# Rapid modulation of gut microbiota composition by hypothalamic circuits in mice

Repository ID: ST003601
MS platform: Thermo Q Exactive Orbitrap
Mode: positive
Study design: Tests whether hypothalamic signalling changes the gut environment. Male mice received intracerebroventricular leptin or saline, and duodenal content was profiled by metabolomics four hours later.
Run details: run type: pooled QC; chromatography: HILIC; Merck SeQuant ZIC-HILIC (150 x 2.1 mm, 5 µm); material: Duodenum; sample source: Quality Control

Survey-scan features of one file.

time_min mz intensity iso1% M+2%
24.08 130.159 7.4e5 - -
24.08 141.113 4.8e5 - -
24.08 79.990 4.8e5 - -
24.08 226.012 1.6e5 - -
24.08 141.983 7.0e4 - -
24.08 244.997 3.5e4 - -
24.08 217.979 2.9e4 - -
24.08 180.138 2.0e4 - -
24.13 104.071 9.1e5 - -
24.13 74.060 5.7e5 - -
24.13 201.976 1.5e5 - -
24.13 83.066 7.4e4 - -
24.13 638.571 5.9e4 - -
24.13 215.984 3.8e4 - -
24.13 144.138 3.0e4 - -
24.13 202.144 2.5e4 - -
24.13 185.989 2.3e4 - -
24.13 73.084 2.0e4 - -
24.19 62.060 5.1e5 - -
24.19 111.044 7.3e4 - -
24.19 147.115 3.8e4 - -
24.19 139.095 3.3e4 - -
24.19 251.185 2.0e4 - -
24.29 95.057 2.7e4 - -
24.35 83.053 5.4e4 - -
24.35 308.294 2.2e4 - -
24.40 114.074 3.0e4 - -
24.40 126.128 2.4e4 - -
24.40 131.533 2.4e4 - -
24.40 134.045 2.0e4 - -
24.46 124.100 9.7e5 - -
24.46 88.076 7.7e5 - -
24.46 123.055 6.5e5 - -
24.46 94.062 6.3e5 5 -
24.46 86.096 4.1e5 - -
24.46 70.065 2.5e5 - -
24.46 227.125 2.3e5 - -
24.46 91.052 1.9e5 - -
24.46 114.063 1.7e5 - -
24.46 79.043 1.6e5 - -
24.46 131.081 1.1e5 - -
24.46 77.043 9.7e4 - -
24.46 162.076 9.4e4 - -
24.46 162.112 8.1e4 - -
24.46 117.066 7.9e4 - -
24.46 152.054 7.7e4 - -
24.46 138.116 7.7e4 - -
24.46 77.036 7.2e4 - -
24.46 121.081 6.2e4 - -
24.46 164.092 6.0e4 - -
24.46 353.268 2.8e4 - -
24.46 174.124 2.6e4 - -
24.46 136.043 2.2e4 - -
24.46 152.118 2.1e4 - -
24.51 115.070 1.2e6 - -
24.51 74.060 8.3e5 - -
24.51 130.159 7.7e5 - -
24.51 106.050 3.2e5 - -
24.51 147.113 2.6e5 - -
24.51 146.081 2.5e5 - -
24.51 132.077 1.9e5 - -
24.51 114.062 1.8e5 - -
24.51 161.092 1.3e5 - -
24.51 133.032 9.2e4 - -
24.51 610.540 8.2e4 - -
24.51 110.027 7.6e4 - -
24.51 114.098 7.2e4 - -
24.51 156.077 4.6e4 - -
24.51 114.035 4.0e4 - -
24.51 123.100 3.9e4 - -
24.51 139.095 3.8e4 - -
24.51 121.084 3.4e4 - -
24.51 186.076 3.3e4 - -
24.51 152.022 3.2e4 - -
24.51 126.102 2.7e4 - -
24.51 174.112 2.5e4 - -
24.51 173.128 2.3e4 - -
24.51 73.084 2.2e4 - -
24.51 83.022 2.2e4 - -
24.56 114.071 1.5e5 - -
24.56 225.207 9.8e4 - -
24.56 114.073 4.1e4 - -
24.56 134.966 2.8e4 - -
24.56 283.103 2.1e4 - -
24.62 114.100 4.1e4 - -
24.62 128.143 2.3e4 - -
24.67 223.962 3.6e4 - -
24.67 149.071 2.8e4 - -
24.67 142.097 2.7e4 - -
24.67 146.060 2.0e4 - -
24.73 150.058 8.9e5 - -
24.73 79.990 5.3e5 - -
24.73 84.057 4.2e5 - -
24.73 83.080 1.6e5 - -
24.73 189.123 1.3e5 - -
24.73 203.139 1.2e5 - -
24.73 187.108 1.2e5 - -
24.73 175.107 1.0e5 - -
24.73 215.139 9.7e4 - -
24.73 229.155 7.4e4 - -
24.73 125.107 6.7e4 - -
24.73 292.227 5.6e4 - -
24.73 426.321 5.3e4 - -
24.73 210.112 4.9e4 - -
24.73 196.097 4.8e4 - -
24.73 149.074 4.8e4 - -
24.73 142.061 4.6e4 - -
24.73 227.139 3.5e4 - -
24.73 106.039 3.4e4 - -
24.73 190.107 3.3e4 - -
24.73 212.103 2.9e4 - -
24.73 115.073 2.7e4 - -
24.78 180.102 6.4e4 - -
24.78 213.123 5.1e4 - -
24.78 195.993 4.8e4 - -
24.78 192.108 3.6e4 - -
24.78 211.108 3.0e4 - -
24.78 241.154 2.5e4 - -
24.78 171.113 2.5e4 - -
24.78 352.295 2.4e4 - -
24.78 198.004 2.1e4 - -
24.83 184.108 2.4e4 - -
24.83 232.988 2.2e4 - -
24.83 243.941 2.2e4 - -
24.94 76.039 8.9e5 - -
24.94 122.084 5.0e5 - -
24.94 156.102 3.4e4 - -
24.94 215.984 2.5e4 - -
24.94 225.123 2.4e4 - -
24.99 79.990 5.3e5 - -
24.99 424.305 3.2e4 - -
24.99 186.087 3.0e4 - -
24.99 115.123 2.6e4 - -
24.99 230.186 2.4e4 - -
24.99 208.133 2.3e4 - -
24.99 196.004 2.3e4 - -
24.99 480.368 2.2e4 - -
25.05 80.033 2.2e4 - -
25.05 174.112 2.1e4 - -
25.15 251.185 2.8e4 - -
25.15 268.980 2.4e4 - -
25.15 172.108 2.3e4 - -
25.15 234.956 2.3e4 - -
25.15 206.154 2.1e4 - -
25.21 74.060 4.7e5 - -
25.21 178.123 5.9e4 - -
25.21 154.990 5.2e4 - -
25.21 91.088 2.2e4 - -
25.21 126.103 2.1e4 - -
25.26 104.071 8.9e5 - -
25.26 250.972 3.7e4 - -
25.26 202.155 2.3e4 - -
25.26 503.501 2.2e4 - -
25.26 83.022 2.1e4 - -
25.26 198.978 2.0e4 - -
25.31 326.305 2.2e4 - -
25.31 126.128 2.2e4 - -
25.37 141.113 4.5e5 - -
25.37 83.058 4.0e5 - -
25.37 199.975 2.5e5 - -
25.37 241.002 1.5e5 - -
25.37 224.012 1.5e5 - -
25.37 114.062 1.4e5 - -
25.37 83.081 1.4e5 - -
25.37 141.958 8.1e4 - -
25.37 218.981 4.5e4 - -
25.37 114.100 4.3e4 - -
25.37 114.034 3.6e4 - -
25.37 137.107 3.2e4 - -
25.37 160.076 3.1e4 - -
25.37 132.003 3.0e4 - -
25.37 169.133 2.6e4 - -
25.37 476.305 2.5e4 - -
25.37 135.079 2.1e4 - -
25.42 84.057 4.3e5 - -
25.42 155.974 3.6e4 - -
25.42 212.139 2.4e4 - -
25.42 95.085 2.2e4 - -
25.47 226.936 5.1e4 - -
25.47 138.043 4.0e4 - -
25.47 267.962 3.4e4 - -
25.47 128.143 3.0e4 - -
25.53 74.060 4.5e5 - -
25.53 162.112 9.3e4 - -
25.53 81.065 4.3e4 - -
25.53 157.006 2.2e4 - -
25.53 144.138 2.2e4 - -
25.58 123.055 6.3e5 - -
25.58 376.295 4.5e4 - -
25.58 295.226 2.5e4 - -
25.58 369.263 2.3e4 - -
25.58 352.296 2.3e4 - -
25.58 139.095 2.1e4 - -
25.58 274.866 2.0e4 - -
25.58 152.054 2.0e4 - -
25.63 116.071 1.2e6 - -
25.63 183.088 3.0e4 - -
25.69 90.094 3.9e4 - -
25.74 74.060 3.8e5 - -
25.74 114.073 2.6e4 - -
25.79 104.071 7.9e5 - -
25.79 158.081 2.5e4 - -
25.85 328.915 2.1e4 - -
25.90 83.040 1.9e5 - -
25.90 90.088 3.9e4 - -
25.90 171.993 2.6e4 - -
25.90 183.985 2.3e4 - -
25.90 152.118 2.2e4 - -
25.90 139.123 2.2e4 - -
25.96 140.071 4.9e4 - -
25.96 301.885 2.4e4 - -
25.96 183.975 2.1e4 - -
26.01 307.282 2.5e4 - -
26.01 208.133 2.1e4 - -
26.01 146.060 2.1e4 - -
26.06 123.055 5.4e5 - -
26.06 84.057 5.0e5 - -
26.06 277.922 1.0e5 - -
26.06 226.165 3.1e4 - -
26.12 83.058 5.0e5 - -
26.12 180.990 8.6e4 - -
26.12 269.107 6.3e4 - -
26.12 348.070 3.3e4 - -
26.12 180.022 2.8e4 - -
26.12 85.076 2.5e4 - -
26.17 104.071 6.8e5 - -
26.17 76.039 5.6e5 - -
26.17 152.022 2.3e4 - -
26.17 244.998 2.3e4 - -
26.17 134.045 2.1e4 - -
26.23 83.080 1.6e5 - -
26.23 167.922 5.9e4 - -
26.23 81.064 5.1e4 - -
26.28 195.113 2.3e4 - -
26.28 225.123 2.2e4 - -
26.28 65.026 2.1e4 - -
26.28 308.294 2.0e4 - -
26.38 159.124 2.6e4 - -
26.44 123.055 5.3e5 - -
26.44 250.903 7.7e4 - -
26.44 257.934 4.1e4 - -
26.44 150.112 2.4e4 - -
26.44 83.074 2.2e4 - -
26.49 82.048 8.1e5 - -
26.49 192.944 4.0e5 - -
26.49 293.896 7.1e4 - -
26.49 252.900 3.2e4 - -
26.49 152.118 2.9e4 - -
26.49 376.341 2.6e4 - -
26.49 165.112 2.5e4 - -
26.49 168.113 2.3e4 - -
26.49 332.824 2.3e4 - -
26.49 137.107 2.1e4 - -
26.54 172.956 2.0e5 - -
26.54 174.953 6.8e4 - -
26.54 96.057 6.6e4 - -
26.54 247.847 4.6e4 - -
26.54 191.962 3.6e4 - -
26.54 121.069 2.8e4 - -
26.54 183.113 2.8e4 - -
26.54 202.180 2.8e4 - -
26.54 124.087 2.8e4 - -
26.54 210.124 2.8e4 - -
26.54 134.966 2.5e4 - -
26.54 369.263 2.0e4 - -
26.60 104.071 1.1e6 - -
26.60 76.039 6.7e5 - -
26.60 72.081 3.4e5 - -
26.60 114.063 8.2e4 - -
26.60 199.917 4.7e4 - -
26.60 223.884 3.9e4 - -
26.60 181.097 3.7e4 - -
26.60 292.227 3.2e4 - -
26.60 362.899 3.1e4 - -
26.60 158.081 2.9e4 - -
26.60 480.368 2.8e4 - -
26.60 154.061 2.7e4 - -
26.60 179.118 2.7e4 - -
26.60 111.044 2.6e4 - -
26.60 145.108 2.5e4 - -
26.60 83.047 2.3e4 - -
26.60 133.097 2.3e4 - -
26.60 295.226 2.3e4 - -
26.65 66.034 2.4e5 - -
26.65 208.918 1.7e5 - -
26.65 138.995 9.0e4 - -
26.65 127.032 3.2e4 - -
26.65 335.880 3.1e4 - -
26.65 223.082 2.2e4 - -
26.65 538.518 2.1e4 - -
26.71 81.047 1.3e5 - -
26.71 82.053 7.8e4 - -
26.86 83.065 5.2e4 - -
26.86 159.028 2.0e4 - -
26.92 74.096 9.9e5 - -
26.92 104.071 7.4e5 - -
26.92 72.081 3.4e5 - -
26.92 81.042 1.2e5 - -
26.92 240.944 5.1e4 - -
26.92 134.966 3.7e4 - -
26.92 307.802 3.3e4 - -
26.92 139.095 2.4e4 - -
26.92 224.139 2.3e4 - -
26.92 134.045 2.0e4 - -
26.97 82.048 7.9e5 - -
26.97 211.952 4.2e4 - -
27.03 84.081 8.0e5 - -
27.03 158.154 3.7e4 - -
27.03 186.124 2.3e4 - -
27.03 183.965 2.1e4 - -
27.08 81.049 2.8e4 - -
27.13 76.039 6.3e5 - -
27.13 217.155 3.4e4 - -
27.13 190.107 3.0e4 - -
27.13 85.076 2.9e4 - -
27.13 202.180 2.4e4 - -
27.13 157.134 2.2e4 - -
27.19 74.060 3.1e5 - -
27.19 165.925 1.8e5 - -
27.19 83.074 2.6e4 - -
27.24 72.081 3.5e5 - -
27.24 83.081 1.7e5 - -
27.24 232.989 2.6e4 - -
27.24 372.289 2.3e4 - -
27.24 305.805 2.3e4 - -
27.24 187.086 2.0e4 - -
27.29 94.053 5.1e5 10 12
27.34 148.993 8.4e5 - -
27.34 108.068 5.7e5 - -
27.34 123.941 4.8e5 - -
27.34 67.042 4.6e5 - -
27.34 60.081 3.1e5 - -
27.34 232.912 1.3e5 - -
27.34 82.053 8.0e4 - -
27.34 181.899 6.9e4 - -
27.34 266.877 4.2e4 - -
27.34 172.108 3.4e4 - -
27.34 441.340 2.5e4 - -
27.34 228.171 2.4e4 - -
27.40 81.050 3.9e4 - -
27.45 145.108 2.2e4 - -
27.50 89.079 2.8e4 - -
27.56 91.029 2.6e4 - -
27.61 83.081 2.1e5 - -
27.61 83.040 1.6e5 - -
27.66 62.060 3.4e5 - -
27.72 74.096 8.4e5 - -
27.72 79.990 4.9e5 - -
27.72 72.081 4.0e5 - -
27.72 82.053 8.2e4 - -
27.72 95.063 5.2e4 - -
27.72 136.112 3.1e4 - -
27.72 182.139 2.3e4 - -
27.72 91.088 2.2e4 - -
27.77 108.068 6.4e5 - -
27.77 83.040 2.6e5 - -
27.77 162.112 1.1e5 - -
27.77 84.044 6.6e4 - -
27.77 79.030 2.2e4 - -
27.82 390.300 4.9e4 - -
27.82 189.888 4.6e4 - -
27.82 184.108 3.2e4 - -
27.82 168.113 3.1e4 - -
27.82 95.036 2.6e4 - -
27.82 134.045 2.5e4 - -
27.82 203.971 2.4e4 - -
27.88 67.042 4.3e5 - -
27.88 114.070 7.7e4 - -
27.88 147.114 2.3e4 - -
27.93 76.039 4.5e5 - -
27.93 213.983 2.3e5 - -
27.93 230.915 1.6e5 - -
27.93 225.959 9.9e4 - -
27.93 215.979 6.4e4 - -
27.93 249.844 4.5e4 - -
27.93 123.092 2.9e4 - -
27.93 139.095 2.8e4 - -
27.93 179.118 2.5e4 - -
27.93 198.124 2.4e4 - -
27.93 167.093 2.0e4 - -
27.93 330.327 2.0e4 - -
27.98 224.892 3.6e4 - -
27.98 80.033 3.1e4 - -
27.98 189.102 2.7e4 - -
27.98 165.112 2.4e4 - -
27.98 112.039 2.3e4 - -
28.04 60.045 4.4e5 - -
28.04 85.076 2.8e4 - -
28.09 61.040 3.2e5 - -
28.09 283.103 3.5e4 - -
28.09 331.283 2.6e4 - -
28.09 341.923 2.2e4 - -
28.15 82.048 7.8e5 12 14
28.15 184.933 1.5e5 - -
28.15 196.910 4.6e4 - -
28.15 211.108 3.4e4 - -
28.15 391.284 2.9e4 - -
28.15 159.124 2.8e4 - -
28.15 204.087 2.6e4 - -
28.15 110.522 2.6e4 - -
